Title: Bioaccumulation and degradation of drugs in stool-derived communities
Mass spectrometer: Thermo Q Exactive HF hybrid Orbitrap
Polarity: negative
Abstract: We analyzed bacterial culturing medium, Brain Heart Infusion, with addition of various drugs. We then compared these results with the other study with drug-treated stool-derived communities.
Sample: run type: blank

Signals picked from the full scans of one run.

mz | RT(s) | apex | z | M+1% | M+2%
483.7908 | 199 | 3.8e4 | - | - | -
104.9273 | 200 | 3.4e4 | - | - | -
100.9042 | 200 | 2.7e4 | - | - | -
125.8983 | 200 | 2.5e4 | - | - | -
99.0443 | 200 | 2.5e4 | - | - | -
141.9119 | 200 | 2.4e4 | - | - | -
136.8715 | 200 | 2.7e4 | - | - | -
174.9133 | 200 | 2.7e4 | - | - | -
207.9759 | 200 | 2.3e4 | - | - | -
69.0058 | 201 | 3.3e4 | - | - | -
118.9253 | 201 | 2.6e4 | - | - | -
90.9992 | 201 | 2.6e4 | - | - | -
291.0076 | 201 | 2.5e4 | - | - | -
174.9998 | 201 | 2.2e4 | - | - | -
262.8585 | 201 | 2.1e4 | - | - | -
144.0449 | 201 | 2.1e4 | - | - | -
127.0006 | 201 | 2.6e4 | - | - | -
205.0090 | 202 | 2.9e4 | - | - | -
306.9376 | 202 | 2.9e4 | - | - | -
245.9469 | 202 | 2.8e4 | - | - | -
156.0119 | 202 | 2.6e4 | - | - | -
484.7706 | 202 | 2.1e4 | - | - | -
123.0080 | 202 | 6.5e4 | - | - | -
118.0290 | 202 | 2.4e4 | - | - | -
164.8949 | 202 | 2.3e4 | - | - | -
190.8792 | 202 | 7.3e4 | - | - | -
126.9786 | 202 | 3.7e4 | - | - | -
111.0078 | 202 | 2.8e4 | - | - | -
204.9563 | 203 | 1.7e5 | - | - | -
280.9385 | 203 | 4.8e4 | - | - | -
195.8941 | 203 | 4.1e4 | - | - | -
210.8838 | 203 | 1.4e5 | - | - | -
212.8812 | 203 | 8.4e4 | - | - | -
195.8548 | 203 | 3.6e4 | - | - | -
184.9499 | 203 | 3.3e4 | - | - | -
198.9223 | 203 | 2.6e4 | - | - | -
161.8935 | 203 | 2.5e4 | - | - | -
220.9658 | 203 | 2.5e4 | - | - | -
197.9020 | 203 | 6.2e4 | - | - | -
190.9388 | 203 | 3.1e4 | - | - | -
